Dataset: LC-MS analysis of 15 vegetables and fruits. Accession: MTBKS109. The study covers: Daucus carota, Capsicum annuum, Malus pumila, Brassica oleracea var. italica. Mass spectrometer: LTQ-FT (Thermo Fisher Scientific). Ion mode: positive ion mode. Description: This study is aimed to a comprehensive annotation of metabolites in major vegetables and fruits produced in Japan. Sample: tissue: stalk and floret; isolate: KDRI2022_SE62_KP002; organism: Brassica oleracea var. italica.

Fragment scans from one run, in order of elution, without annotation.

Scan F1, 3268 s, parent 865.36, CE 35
peaks = [(671.41,14),(685.36,7),(689.32,18),(703.28,100)]

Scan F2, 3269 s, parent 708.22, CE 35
peaks = [(206.95,100),(208.03,10),(325.00,4),(339.06,10),(351.09,26),(355.06,10),(369.03,53),(370.00,6),(421.11,7),(544.82,18),(545.87,6),(671.20,7),(689.09,8),(690.11,8)]

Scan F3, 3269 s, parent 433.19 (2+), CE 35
peaks = [(144.95,10),(162.99,32),(176.95,46),(352.07,5),(415.20,4),(689.38,100),(703.31,77)]

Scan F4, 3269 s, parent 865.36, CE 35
peaks = [(671.38,13),(672.41,10),(685.42,9),(686.43,5),(689.38,19),(690.43,10),(703.33,100),(704.33,60)]

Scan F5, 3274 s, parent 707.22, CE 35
peaks = [(206.97,100),(325.00,4),(339.10,10),(351.09,21),(355.18,11),(369.07,44),(391.10,4),(421.04,7),(494.99,4),(509.15,4),(545.07,16),(670.87,8),(688.51,7),(689.23,6)]

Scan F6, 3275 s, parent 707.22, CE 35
peaks = [(207.04,100),(208.08,18),(339.13,12),(351.11,16),(352.21,6),(355.06,10),(369.01,46),(370.08,11),(421.01,9),(544.85,18),(545.86,7),(670.99,6),(689.24,16),(690.28,5)]

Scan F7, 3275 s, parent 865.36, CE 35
peaks = [(671.41,14),(685.35,10),(689.30,20),(703.32,100)]

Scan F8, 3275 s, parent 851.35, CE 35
peaks = [(671.38,7),(689.29,100)]

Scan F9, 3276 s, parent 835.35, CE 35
peaks = [(655.36,8),(657.36,22),(658.39,14),(671.38,8),(673.32,100),(689.40,14)]

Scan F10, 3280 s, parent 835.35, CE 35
peaks = [(655.41,9),(657.30,28),(658.30,19),(671.35,7),(673.28,100),(689.24,11)]

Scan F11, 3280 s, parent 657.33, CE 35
peaks = [(203.08,7),(204.07,24),(219.07,13),(220.10,19),(275.21,53),(291.20,33),(421.38,5),(437.29,13),(454.28,6),(493.33,58),(495.33,58),(511.37,100),(639.36,16),(640.42,21)]

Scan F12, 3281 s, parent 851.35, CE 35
peaks = [(671.33,8),(672.26,5),(689.33,100),(690.33,68)]

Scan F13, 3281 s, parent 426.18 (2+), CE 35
peaks = [(144.98,5),(162.96,46),(303.12,4),(344.94,4),(689.28,100)]

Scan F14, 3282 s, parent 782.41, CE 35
peaks = [(528.25,10),(580.26,23),(647.21,5),(648.30,4),(665.34,6),(675.25,17),(693.24,100),(764.20,6)]

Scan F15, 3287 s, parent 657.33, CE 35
peaks = [(203.09,15),(204.03,24),(219.13,15),(220.17,20),(275.24,59),(291.14,48),(437.28,12),(477.44,9),(493.37,65),(495.35,65),(511.39,100),(613.36,8),(639.46,15),(640.45,22)]

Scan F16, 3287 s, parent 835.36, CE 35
peaks = [(655.34,6),(657.31,11),(658.37,7),(671.32,6),(673.39,100),(689.34,17)]

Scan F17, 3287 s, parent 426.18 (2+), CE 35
peaks = [(162.88,47),(344.98,4),(689.34,100)]

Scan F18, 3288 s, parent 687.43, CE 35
peaks = [(219.14,18),(275.26,30),(291.13,52),(467.13,16),(493.32,100),(511.22,44),(525.40,51),(541.19,19),(586.84,25),(589.42,21),(605.30,15),(637.03,18),(651.22,26),(669.33,54)]

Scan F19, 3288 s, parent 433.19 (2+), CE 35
peaks = [(144.96,8),(163.01,36),(177.01,48),(414.39,4),(415.21,8),(689.31,100),(703.28,77)]

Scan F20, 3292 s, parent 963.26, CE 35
peaks = [(338.95,62),(343.46,25),(383.17,35),(618.47,26),(685.46,25),(733.14,25),(800.19,40),(830.47,35),(892.59,44),(904.99,22),(927.80,27),(937.92,28),(944.67,100),(945.35,40)]

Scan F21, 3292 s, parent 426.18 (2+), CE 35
peaks = [(145.01,4),(162.95,46),(345.01,4),(689.33,100)]

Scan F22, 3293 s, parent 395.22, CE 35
peaks = [(146.95,4),(205.09,6),(226.96,5),(231.08,33),(249.12,7),(266.06,4),(334.20,5),(349.21,4),(350.25,4),(351.17,16),(359.16,20),(360.27,5),(377.14,100),(378.22,17)]

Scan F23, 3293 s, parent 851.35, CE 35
peaks = [(671.27,6),(672.37,5),(689.33,100),(690.34,76)]

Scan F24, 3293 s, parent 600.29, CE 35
peaks = [(179.02,43),(233.14,8),(275.29,17),(293.12,17),(308.06,83),(368.16,25),(436.27,21),(438.14,6),(453.32,100),(454.16,8),(471.13,95),(525.28,8),(556.28,13),(582.20,28)]

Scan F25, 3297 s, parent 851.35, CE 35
peaks = [(671.39,6),(689.32,100)]

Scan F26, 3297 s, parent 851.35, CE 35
peaks = [(671.39,9),(672.51,4),(689.33,100),(690.33,64)]

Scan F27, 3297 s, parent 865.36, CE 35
peaks = [(671.38,15),(685.35,8),(688.71,3),(689.43,18),(703.30,100)]

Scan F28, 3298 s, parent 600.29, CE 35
peaks = [(178.99,10),(257.09,4),(275.26,11),(293.16,9),(308.10,12),(368.24,15),(436.27,17),(438.35,5),(453.35,18),(454.29,11),(471.14,100),(525.20,4),(556.51,5),(582.17,14)]

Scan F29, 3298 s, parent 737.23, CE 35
peaks = [(207.08,46),(351.08,29),(369.08,100),(385.07,8),(574.68,23),(594.48,9),(638.34,23),(656.11,17),(659.22,9),(700.17,9),(701.38,21),(718.36,49),(719.30,38),(723.07,17)]

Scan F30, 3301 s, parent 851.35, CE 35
peaks = [(671.38,7),(689.31,100)]

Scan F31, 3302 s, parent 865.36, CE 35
peaks = [(671.35,16),(685.35,6),(689.28,19),(703.30,100)]

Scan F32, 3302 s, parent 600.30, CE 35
peaks = [(178.98,4),(275.22,8),(293.15,4),(308.04,4),(368.23,8),(436.31,28),(438.33,12),(453.19,3),(454.36,14),(471.16,100),(581.78,7),(582.51,7)]

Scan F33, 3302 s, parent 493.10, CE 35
peaks = [(245.83,22),(306.25,42),(331.12,22),(337.58,20),(372.15,24),(380.14,22),(400.20,23),(430.43,29),(449.47,19),(457.08,49),(474.30,100),(475.40,64),(476.35,59),(482.99,23)]

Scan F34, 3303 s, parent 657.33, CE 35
peaks = [(204.06,43),(220.12,21),(275.12,66),(276.20,29),(291.21,49),(437.29,19),(493.39,59),(494.29,46),(495.24,35),(496.28,52),(511.28,78),(512.29,100),(640.44,32),(641.45,26)]

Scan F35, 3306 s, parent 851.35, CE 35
peaks = [(671.35,6),(689.28,100)]

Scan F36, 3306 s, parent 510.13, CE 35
peaks = [(219.76,3),(265.49,3),(266.12,26),(345.86,14),(430.01,100),(492.39,18)]

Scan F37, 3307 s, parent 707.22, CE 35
peaks = [(206.93,100),(339.06,37),(351.08,21),(355.00,17),(369.11,66),(421.33,9),(460.26,8),(525.94,12),(544.69,31),(653.53,10),(660.96,14),(678.59,13),(688.54,58),(698.24,10)]

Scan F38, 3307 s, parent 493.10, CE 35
peaks = [(271.14,17),(306.19,23),(308.69,16),(358.08,15),(359.11,14),(419.26,35),(421.26,17),(435.64,28),(464.74,29),(474.39,37),(475.36,100),(476.29,60),(481.31,20),(484.36,19)]

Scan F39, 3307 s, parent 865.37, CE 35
peaks = [(671.34,14),(685.34,5),(689.28,19),(703.33,100)]

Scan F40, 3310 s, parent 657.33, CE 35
peaks = [(202.99,11),(204.07,19),(219.06,10),(219.98,17),(275.23,55),(291.15,30),(437.23,9),(454.33,6),(477.28,6),(493.31,56),(495.31,49),(511.27,100),(639.28,15),(640.34,17)]

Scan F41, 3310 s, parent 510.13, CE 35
peaks = [(248.95,3),(266.02,33),(345.89,11),(376.88,4),(429.97,100),(465.73,4),(492.26,7)]

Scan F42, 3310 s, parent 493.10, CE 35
peaks = [(240.20,17),(270.95,26),(275.27,15),(295.26,23),(306.24,43),(311.20,17),(331.09,17),(405.66,27),(437.42,16),(453.33,20),(461.44,22),(466.29,18),(474.51,99),(475.30,100)]

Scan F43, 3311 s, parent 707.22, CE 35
peaks = [(207.07,100),(291.59,7),(315.10,6),(325.18,9),(339.08,25),(351.14,28),(369.11,72),(391.21,7),(544.88,46),(663.55,8),(670.42,8),(671.13,14),(688.32,33),(689.15,42)]

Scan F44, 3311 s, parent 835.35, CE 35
peaks = [(655.37,8),(671.42,7),(673.29,100),(689.37,15)]

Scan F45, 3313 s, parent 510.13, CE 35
peaks = [(189.10,3),(247.98,4),(266.02,31),(345.54,13),(430.07,100),(491.23,6),(492.36,7)]

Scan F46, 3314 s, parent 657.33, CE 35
peaks = [(203.03,8),(204.01,24),(219.15,12),(220.09,16),(275.20,61),(291.12,42),(437.36,12),(454.35,5),(477.43,4),(493.41,52),(495.24,53),(511.31,100),(639.36,14),(640.41,16)]

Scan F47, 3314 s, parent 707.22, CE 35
peaks = [(207.03,100),(324.60,6),(339.13,16),(341.10,6),(351.17,22),(355.17,11),(369.10,62),(445.26,6),(545.09,12),(602.61,5),(608.54,11),(670.88,35),(674.27,7),(688.93,33)]

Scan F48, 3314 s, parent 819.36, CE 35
peaks = [(639.48,6),(655.36,50),(657.33,79),(673.33,100)]

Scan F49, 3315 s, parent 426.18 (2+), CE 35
peaks = [(144.98,3),(162.92,49),(345.18,4),(408.27,3),(689.30,100)]

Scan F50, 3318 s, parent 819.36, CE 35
peaks = [(639.32,5),(655.35,52),(657.32,52),(673.34,100)]

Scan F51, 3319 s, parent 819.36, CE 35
peaks = [(639.38,3),(655.41,56),(656.38,22),(657.38,59),(658.33,23),(673.35,100),(674.33,43)]

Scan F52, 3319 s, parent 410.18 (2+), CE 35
peaks = [(146.89,41),(162.96,32),(329.10,5),(657.28,76),(673.30,100)]

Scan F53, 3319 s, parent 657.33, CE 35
peaks = [(202.98,8),(204.11,30),(219.06,15),(220.01,18),(275.12,62),(291.12,47),(437.21,12),(454.16,5),(477.43,4),(493.35,59),(495.26,62),(511.26,100),(639.29,18),(640.40,22)]

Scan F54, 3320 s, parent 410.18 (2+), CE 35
peaks = [(146.90,53),(147.92,3),(162.91,40),(163.96,3),(329.33,5),(657.32,74),(658.32,25),(673.32,100),(674.33,33)]

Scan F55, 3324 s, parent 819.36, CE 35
peaks = [(655.34,53),(657.35,56),(673.29,100)]

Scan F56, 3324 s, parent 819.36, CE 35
peaks = [(639.38,4),(655.37,54),(656.38,21),(657.33,51),(658.37,20),(673.32,100),(674.32,36)]

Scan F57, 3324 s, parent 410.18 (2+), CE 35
peaks = [(146.88,45),(162.93,32),(329.14,4),(657.32,77),(673.35,100)]

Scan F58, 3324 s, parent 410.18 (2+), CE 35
peaks = [(146.89,47),(162.93,39),(164.00,3),(329.29,5),(657.32,75),(658.34,23),(673.35,100),(674.36,30)]

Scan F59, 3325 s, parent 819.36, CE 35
peaks = [(640.45,4),(655.49,18),(656.40,54),(657.41,37),(658.32,50),(659.36,23),(673.34,23),(674.32,100),(675.32,44)]

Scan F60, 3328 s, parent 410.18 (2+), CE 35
peaks = [(146.90,46),(162.93,35),(329.17,5),(657.31,78),(673.32,100)]

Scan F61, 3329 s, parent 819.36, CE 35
peaks = [(655.38,55),(656.41,22),(657.36,52),(658.33,19),(673.34,100),(674.32,36)]

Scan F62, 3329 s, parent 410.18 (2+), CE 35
peaks = [(146.89,49),(162.91,37),(329.25,6),(657.33,70),(658.41,22),(673.35,100),(674.42,28)]

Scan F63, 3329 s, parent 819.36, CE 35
peaks = [(640.47,4),(655.50,16),(656.43,55),(657.38,39),(658.35,53),(659.41,21),(673.54,34),(674.37,100),(675.46,41)]

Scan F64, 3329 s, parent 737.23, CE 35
peaks = [(207.05,50),(351.12,20),(368.96,100),(421.09,35),(547.30,8),(574.93,14),(583.16,26),(589.74,12),(638.32,8),(695.62,8),(700.33,10),(701.33,15),(718.38,48),(719.25,16)]

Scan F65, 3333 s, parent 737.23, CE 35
peaks = [(207.05,71),(277.23,16),(351.10,36),(369.05,100),(403.13,12),(421.15,29),(547.17,17),(557.07,7),(574.65,24),(583.09,44),(682.54,8),(700.45,17),(718.24,33),(719.25,19)]

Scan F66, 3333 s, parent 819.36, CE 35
peaks = [(640.38,4),(641.46,5),(655.48,18),(656.41,55),(657.39,62),(658.35,57),(659.44,53),(673.34,23),(674.34,100),(675.38,90)]

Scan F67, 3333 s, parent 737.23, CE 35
peaks = [(207.09,41),(208.22,11),(351.19,10),(352.25,10),(369.04,100),(370.11,10),(421.22,21),(547.02,16),(574.83,21),(583.19,38),(640.44,8),(702.31,12),(719.28,73),(720.18,23)]

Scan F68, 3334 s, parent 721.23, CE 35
peaks = [(207.10,19),(315.09,4),(335.14,9),(351.00,14),(353.16,83),(369.05,100),(559.22,4),(640.12,4),(684.57,5),(702.35,25),(703.41,13)]

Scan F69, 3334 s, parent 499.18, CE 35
peaks = [(273.22,16),(328.88,51),(353.82,16),(367.26,36),(383.18,25),(385.28,23),(400.98,64),(418.01,15),(418.95,46),(454.72,16),(463.25,69),(481.08,100),(481.92,22),(490.31,50)]

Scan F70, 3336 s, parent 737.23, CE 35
peaks = [(207.05,52),(277.07,24),(350.98,20),(369.02,100),(421.08,35),(547.13,22),(574.56,19),(582.55,8),(583.19,73),(638.36,9),(700.23,9),(701.08,9),(718.20,28),(719.32,19)]

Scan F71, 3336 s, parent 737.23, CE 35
peaks = [(207.04,43),(277.08,17),(368.98,100),(370.04,21),(421.11,27),(575.11,18),(582.49,15),(583.16,83),(584.10,20),(640.59,12),(683.28,15),(701.21,23),(719.33,47),(720.35,52)]

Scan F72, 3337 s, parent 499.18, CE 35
peaks = [(270.91,45),(328.95,46),(379.23,30),(401.19,100),(419.20,42),(429.91,38),(436.11,34),(454.37,27),(455.30,52),(456.16,43),(463.33,52),(471.31,30),(481.22,80),(482.34,38)]

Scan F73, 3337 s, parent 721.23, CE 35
peaks = [(207.01,22),(274.50,3),(334.95,3),(350.93,14),(353.08,45),(369.03,100),(604.34,4),(679.59,5),(684.47,8),(702.33,27),(703.42,18),(712.33,4)]

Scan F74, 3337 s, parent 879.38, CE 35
peaks = [(655.31,53),(673.29,100),(699.45,4),(715.50,38),(717.38,69),(733.38,69)]

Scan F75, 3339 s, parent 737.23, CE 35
peaks = [(206.98,47),(276.97,17),(351.18,22),(369.15,100),(421.06,39),(574.39,23),(583.21,50),(584.33,56),(639.69,20),(683.19,19),(701.02,31),(715.45,21),(719.39,93),(720.31,43)]

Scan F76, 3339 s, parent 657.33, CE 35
peaks = [(203.08,10),(204.10,27),(219.08,15),(220.04,15),(275.20,70),(291.15,37),(437.32,16),(454.33,6),(477.29,8),(493.30,54),(495.37,70),(511.28,100),(639.37,17),(640.38,22)]

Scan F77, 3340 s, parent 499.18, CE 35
peaks = [(146.86,16),(212.87,14),(306.79,15),(367.11,20),(383.41,34),(400.95,46),(419.07,43),(421.08,14),(421.72,27),(453.34,41),(463.44,17),(467.48,18),(480.90,35),(481.71,100)]

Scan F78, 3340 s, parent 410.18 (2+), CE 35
peaks = [(146.90,50),(147.97,12),(162.88,52),(163.89,15),(329.50,7),(657.38,39),(658.34,100),(659.41,16),(673.32,32),(674.33,97),(675.42,18)]

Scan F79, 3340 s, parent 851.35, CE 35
peaks = [(656.38,4),(658.35,4),(671.33,7),(674.36,3),(689.22,100),(704.45,4)]

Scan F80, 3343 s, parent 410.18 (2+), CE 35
peaks = [(146.86,44),(147.99,10),(162.91,61),(163.91,12),(329.50,6),(657.32,40),(658.34,100),(659.32,15),(673.35,38),(674.35,90),(675.32,12)]

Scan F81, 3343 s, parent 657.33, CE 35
peaks = [(203.15,10),(204.14,35),(219.08,14),(220.10,17),(275.13,81),(291.16,43),(437.26,17),(454.28,11),(477.34,12),(493.35,55),(495.29,86),(511.31,100),(639.48,12),(640.37,20)]

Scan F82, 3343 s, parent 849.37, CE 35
peaks = [(494.24,3),(655.32,69),(657.39,12),(669.44,6),(673.31,86),(685.32,45),(687.32,100),(703.32,85)]

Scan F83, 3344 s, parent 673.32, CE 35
peaks = [(204.11,5),(219.08,7),(220.11,20),(275.14,20),(291.11,50),(437.22,6),(454.35,3),(493.40,15),(509.36,14),(511.28,100),(527.28,28),(655.36,8),(656.41,9)]

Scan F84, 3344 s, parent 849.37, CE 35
peaks = [(655.39,5),(656.37,19),(657.40,6),(671.40,7),(673.43,7),(674.35,26),(675.36,7),(686.38,13),(687.37,8),(688.51,34),(689.37,100),(703.35,6),(704.33,23),(705.45,8)]

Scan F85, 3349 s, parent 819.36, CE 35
peaks = [(639.36,7),(655.38,13),(657.30,100),(673.39,23)]

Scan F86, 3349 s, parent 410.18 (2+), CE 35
peaks = [(144.98,3),(146.90,36),(162.93,41),(329.12,3),(657.40,100),(673.29,79)]

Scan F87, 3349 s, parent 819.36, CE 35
peaks = [(639.37,6),(655.40,12),(657.31,100),(658.31,36),(673.31,21),(674.32,9)]

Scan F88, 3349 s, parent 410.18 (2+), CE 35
peaks = [(146.91,44),(148.01,3),(162.91,61),(164.02,4),(329.24,4),(657.28,100),(658.39,36),(673.33,80),(674.35,26)]

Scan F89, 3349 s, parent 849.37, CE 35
peaks = [(291.21,3),(655.44,77),(669.41,6),(673.31,100),(685.37,50),(687.34,87),(703.31,90)]

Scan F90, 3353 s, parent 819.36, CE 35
peaks = [(639.41,7),(655.36,13),(657.32,100),(673.30,25)]

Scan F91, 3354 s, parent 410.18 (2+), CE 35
peaks = [(146.90,31),(162.95,45),(329.23,4),(657.31,100),(673.32,82)]
